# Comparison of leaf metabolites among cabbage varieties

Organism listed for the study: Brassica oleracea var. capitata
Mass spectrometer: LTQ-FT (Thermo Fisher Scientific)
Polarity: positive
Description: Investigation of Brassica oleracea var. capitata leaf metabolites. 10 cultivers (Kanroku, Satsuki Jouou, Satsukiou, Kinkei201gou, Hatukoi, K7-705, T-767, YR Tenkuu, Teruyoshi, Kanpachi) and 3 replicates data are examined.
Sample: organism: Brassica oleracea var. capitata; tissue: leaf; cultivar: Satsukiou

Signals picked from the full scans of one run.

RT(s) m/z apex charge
2495 811.876 6.1e3 -
2497 688.492 9.9e3 -
2497 810.956 9.2e3 -
2499 253.086 2.3e4 -
2499 309.997 2.0e4 -
2499 380.040 1.8e4 -
2499 556.173 8.6e3 -
2499 447.250 8.0e3 -
2501 308.000 2.9e4 -
2501 780.503 9.7e3 -
2501 611.260 5.8e3 -
2503 382.029 2.9e4 -
2505 725.476 9.3e3 -
2505 1139.569 8.4e3 -
2506 847.534 1.9e4 -
2506 358.368 1.8e4 -
2506 610.272 6.5e3 -
2508 315.093 1.3e4 -
2508 420.319 1.2e4 -
2508 224.186 1.1e4 -
2510 685.451 1.9e4 -
2510 1118.795 9.8e3 -
2510 376.051 5.4e3 -
2512 1495.777 1.4e4 -
2512 1140.576 9.4e3 -
2514 1104.707 1.6e4 -
2514 758.497 1.4e4 -
2514 235.165 8.7e3 -
2514 710.449 7.9e3 -
2516 1146.755 1.3e4 -
2518 376.022 1.2e4 -
2518 687.486 1.1e4 -
2518 724.428 8.4e3 -
2519 253.086 2.0e4 -
2519 391.284 9.8e3 -
2521 308.000 2.8e4 -
2521 712.489 1.3e4 -
2521 249.206 1.3e4 -
2523 541.281 3.9e4 -
2523 266.232 3.3e4 -
2523 376.020 1.3e4 -
2523 1119.768 1.3e4 -
2523 599.503 1.2e4 -
2523 345.282 1.2e4 -
2523 235.186 1.0e4 -
2525 1119.651 1.7e4 -
2525 541.615 1.3e4 -
2525 713.504 1.2e4 -
2525 727.492 9.3e3 -
2527 495.114 2.4e4 -
2527 726.326 1.6e4 -
2527 709.467 1.3e4 -
2527 223.514 1.3e4 -
2527 610.211 8.2e3 -
2529 253.086 2.2e4 -
2529 327.271 1.8e4 -
2529 463.130 1.7e4 -
2529 726.378 1.0e4 -
2529 223.511 9.3e3 -
2531 605.381 1.0e4 -
2531 379.046 7.0e3 -
2531 693.414 5.6e3 -
2532 377.047 1.1e4 -
2532 725.476 1.0e4 -
2532 1134.747 7.9e3 -
2532 727.455 6.8e3 -
2534 1139.566 8.4e3 -
2534 727.330 5.9e3 -
2536 708.468 5.0e4 -
2536 778.469 1.1e4 -
2536 1120.654 9.5e3 -
2538 480.308 2.5e4 -
2538 341.250 1.4e4 -
2538 710.470 1.4e4 -
2538 198.185 9.2e3 -
2538 759.480 8.3e3 -
2540 609.269 4.0e4 -
2540 672.468 1.4e4 -
2540 420.319 1.2e4 -
2540 612.288 1.2e4 -
2540 703.455 9.6e3 -
2542 235.036 2.9e4 -
2542 327.271 2.1e4 -
2542 610.306 1.1e4 -
2544 382.038 8.7e3 -
2544 712.455 6.3e3 -
2546 266.232 3.3e4 -
2546 545.944 1.4e4 3
2546 617.381 1.1e4 -
2548 1118.648 2.5e4 -
2548 878.505 1.3e4 -
2548 235.185 1.1e4 -
2548 1124.755 1.0e4 -
2548 378.018 1.0e4 -
2548 1102.637 8.4e3 -
2550 419.315 2.6e4 -
2550 1123.716 2.1e4 1
2550 383.367 1.6e4 -
2550 376.051 8.2e3 -
2551 308.000 2.7e4 -
2551 817.514 1.7e4 -
2551 1101.619 1.7e4 -
2551 835.519 1.0e4 -
2551 609.318 7.3e3 -
2553 381.035 3.9e4 -
2553 266.232 2.9e4 -
2553 309.997 2.1e4 -
2553 612.208 1.3e4 -
2555 810.940 1.1e4 -
2555 1293.757 9.1e3 -
2555 664.463 8.4e3 -
2555 540.623 8.1e3 -
2557 345.282 1.2e4 -
2559 419.315 2.9e4 -
2561 1495.767 1.5e4 -
2561 707.481 1.1e4 -
2561 379.046 1.0e4 -
2561 812.423 9.2e3 -
2561 338.333 8.2e3 -
2561 686.454 8.1e3 -
2565 726.375 1.0e4 -
2567 724.491 4.8e4 -
2567 249.206 1.7e4 -
2567 709.466 1.0e4 -
2567 610.211 8.1e3 -
2569 253.086 1.6e4 -
2569 540.600 1.1e4 -
2569 1125.606 9.9e3 -
2569 469.339 8.5e3 -
2569 810.341 7.2e3 -
2571 309.997 2.1e4 -
2571 836.538 1.2e4 -
2571 556.172 8.5e3 -
2573 818.915 1.5e4 -
2573 1317.753 1.3e4 -
2573 345.282 1.1e4 -
2573 1118.794 1.1e4 -
2573 779.562 9.4e3 -
2574 266.232 3.5e4 -
2574 522.355 2.6e4 -
2574 753.552 1.3e4 -
2574 377.048 9.5e3 -
2576 671.464 3.4e4 -
2576 834.540 1.2e4 -
2576 851.548 7.7e3 -
2576 693.418 7.0e3 -
2578 725.495 2.0e4 -
2578 712.489 1.4e4 -
2578 1119.799 7.4e3 -
2580 380.040 2.4e4 -
2580 933.635 2.0e4 -
2580 699.459 1.8e4 -
2580 391.284 9.5e3 -
2580 223.510 7.0e3 -
2582 266.232 3.6e4 -
2582 540.594 1.3e4 -
2582 685.466 1.2e4 -
2582 754.539 1.1e4 -
2582 1102.618 1.1e4 -
2582 378.048 7.9e3 -
2582 726.470 7.1e3 -
2584 381.035 4.6e4 -
2584 737.494 7.5e3 -
2586 555.174 1.0e4 -
2588 621.271 2.2e4 -
2588 710.471 1.5e4 -
2588 811.906 1.3e4 -
2588 419.304 9.9e3 -
2590 470.357 2.4e4 -
2590 1101.632 1.0e4 -
2590 1146.756 9.6e3 -
2590 311.995 8.3e3 -
2592 598.491 1.2e4 -
2592 592.502 1.1e4 -
2592 707.481 1.0e4 -
2592 621.376 9.7e3 -
2596 540.927 1.0e4 -
2598 266.232 3.3e4 -
2600 381.035 4.3e4 -
2600 738.507 1.6e4 -
2600 540.930 7.9e3 -
2600 727.491 7.2e3 -
2601 541.615 1.2e4 -
2601 389.111 8.8e3 -
2601 726.471 8.5e3 -
2601 1140.578 8.2e3 -
2603 338.341 2.1e4 -
2603 686.454 1.2e4 -
2605 591.498 2.2e4 -
2605 253.086 1.8e4 -
2605 345.282 1.5e4 -
2605 673.480 1.3e4 -
2605 540.603 1.2e4 -
2605 610.271 1.2e4 -
2605 810.341 6.9e3 -
2605 693.419 6.6e3 -
2607 469.353 4.5e4 -
2607 932.631 3.8e4 -
2607 1317.752 1.2e4 -
2607 685.507 8.3e3 -
2609 758.571 9.2e3 -
2609 1119.767 8.4e3 -
2611 810.938 1.0e4 -
2613 419.315 3.3e4 -
2613 833.500 1.4e4 -
2613 826.560 7.3e3 -
2613 810.734 6.5e3 -
2615 309.997 2.6e4 -
2615 376.021 1.3e4 -
2615 758.497 1.2e4 -
2615 810.454 9.5e3 -
2617 712.500 4.1e4 -
2617 541.281 2.6e4 -
2617 378.018 1.3e4 -
2617 1134.749 1.1e4 -
2617 1123.534 6.2e3 -
2619 308.000 2.5e4 -
2619 836.537 1.2e4 -
2619 698.484 1.2e4 -
2621 253.086 2.0e4 -
2621 708.433 8.2e3 -
2623 381.035 3.7e4 -
2623 223.519 1.2e4 -
2625 1101.630 1.4e4 -
2625 1164.650 1.1e4 -
2625 811.441 6.9e3 -
2625 702.477 6.8e3 -
2625 1119.795 6.4e3 -
2627 693.449 4.4e4 -
2627 1095.570 1.3e4 -
2627 714.507 1.3e4 -
2627 712.489 1.2e4 -
2627 598.491 1.1e4 -
2629 851.548 1.3e4 -
2629 712.467 8.6e3 -
2631 1104.706 1.3e4 -
2631 610.296 1.2e4 -
2631 834.505 1.1e4 -
2631 1318.757 1.0e4 -
2633 381.035 3.7e4 -
2633 595.472 1.6e4 -
2633 727.456 7.6e3 -
2633 686.499 6.1e3 -
2635 736.492 1.2e4 -
2635 1096.574 9.1e3 -
2635 376.051 6.3e3 -
2637 308.000 3.1e4 -
2637 463.130 2.5e4 -
2637 376.021 1.3e4 -
2637 609.238 9.7e3 -
2637 810.957 6.2e3 -
2637 810.340 6.0e3 -
2639 249.206 1.5e4 -
2639 614.461 8.4e3 -
2641 541.616 1.4e4 -
2641 778.524 1.4e4 -
2641 338.342 1.1e4 -
2641 487.297 1.1e4 -
2641 779.502 7.8e3 -
2643 685.506 6.8e3 -
2645 469.353 4.0e4 -
2645 223.518 1.3e4 -
2645 726.469 9.3e3 -
2645 612.208 8.4e3 -
2646 631.397 1.2e4 -
2648 711.484 1.8e4 -
2648 709.467 1.5e4 -
2650 709.447 1.9e4 -
2650 714.507 1.1e4 -
2650 835.520 1.0e4 -
2650 235.166 6.9e3 -
2650 938.537 6.3e3 -
2652 697.481 2.2e4 -
2652 696.469 1.8e4 -
2654 266.232 3.2e4 -
2654 308.000 2.5e4 -
2654 754.539 1.7e4 -
2654 1118.764 1.6e4 -
2654 613.472 1.5e4 -
2654 685.496 1.4e4 -
2656 811.877 7.0e3 -
2658 775.497 1.5e4 1
2658 1102.621 1.1e4 -
2658 377.046 1.1e4 -
2658 540.956 8.7e3 -
2658 693.416 6.7e3 -
2660 834.522 3.3e4 -
2660 382.029 3.1e4 -
2660 613.494 2.2e4 -
2660 782.570 2.2e4 -
2660 1118.793 9.6e3 -
2660 608.266 8.7e3 -
2660 311.994 8.3e3 -
2660 1140.700 7.2e3 -
2662 938.593 3.3e4 1
2662 463.131 2.4e4 -
2662 709.496 1.6e4 -
2662 376.021 1.5e4 -
2662 383.367 1.5e4 -
2662 718.547 1.5e4 -
2662 954.668 1.3e4 -
2662 686.452 1.1e4 -
2662 540.603 9.3e3 -
2662 376.052 6.4e3 -
2664 599.503 1.0e4 -
2664 610.306 9.3e3 -
2664 710.450 7.8e3 -
2664 685.507 5.8e3 -
2666 308.000 3.0e4 -
2666 783.574 1.2e4 -
2666 598.491 9.0e3 -
2666 382.037 6.1e3 -
2668 777.543 1.4e4 -
2668 1101.767 9.7e3 -
2668 1119.799 7.2e3 -
2669 957.624 1.4e4 -
2671 613.459 2.6e4 1
2671 1123.716 2.2e4 -
2671 775.520 2.0e4 -
2671 1139.571 1.6e4 -
2671 826.560 1.5e4 -
2671 235.186 1.1e4 -
2671 738.507 9.8e3 -
2671 596.476 9.7e3 -
2671 540.622 8.3e3 -
2671 381.026 7.8e3 -
2673 480.157 2.3e4 -
2675 954.558 3.6e4 1
2675 308.000 2.9e4 -
2675 1134.745 1.7e4 -
2675 975.545 1.3e4 -
2675 1146.756 1.1e4 -
2677 776.540 4.9e4 -
2677 381.035 4.9e4 -
2677 309.997 2.4e4 -
2677 249.206 1.4e4 -
2677 955.649 1.4e4 -
2677 937.532 1.3e4 -
2679 956.622 4.6e4 -
2679 378.018 1.3e4 -
2679 464.130 1.2e4 -
2679 1125.613 9.9e3 -
2681 613.504 1.2e4 -
2681 1124.755 1.0e4 -
2683 1133.743 3.0e4 -
2683 615.489 2.4e4 -
2683 1318.763 1.3e4 -
2683 1104.707 1.1e4 -
2683 1120.657 6.9e3 -
2685 1124.722 2.0e4 -
2685 818.914 1.8e4 -
2685 376.051 7.7e3 -
2687 658.416 2.3e4 -
2687 378.018 1.3e4 -
2687 783.573 1.0e4 -
2689 959.571 2.1e4 1
2689 694.452 2.1e4 -
2689 654.509 1.8e4 -
2689 623.379 1.6e4 -
2689 727.488 7.1e3 -
2691 266.232 2.9e4 -
2691 1123.535 9.8e3 -
2693 327.271 1.8e4 -
2693 710.471 1.1e4 -
2695 698.485 1.1e4 -
2696 726.392 8.6e3 -
2696 810.956 8.4e3 -
2696 1132.653 7.3e3 -
2698 617.514 1.9e4 -
2698 235.185 1.3e4 -
2698 776.524 9.6e3 -
2698 223.517 9.5e3 -
2702 249.206 1.5e4 -
2702 655.397 1.1e4 -
2702 709.466 1.0e4 -
2702 1125.617 8.9e3 -
2704 380.039 2.5e4 1
2704 359.747 1.2e4 -
2706 539.616 1.1e4 -
2706 835.520 8.8e3 -
2706 1118.794 8.8e3 -
2708 1495.766 1.9e4 -
2708 1146.755 1.1e4 -
2708 626.281 6.6e3 -
2710 551.853 1.9e4 -
2710 702.214 1.1e4 -
2710 716.584 1.0e4 -
2712 833.472 1.0e4 -
2714 382.029 3.5e4 -
2714 784.586 1.4e4 -
2714 712.488 1.2e4 -
2714 612.290 8.9e3 -
2714 382.038 7.3e3 -
2716 308.000 3.1e4 -
2716 376.021 1.8e4 -
2716 672.468 1.4e4 -
2716 540.621 9.0e3 -
2716 609.238 8.0e3 -
2718 419.315 4.2e4 -
2718 380.028 2.8e4 -
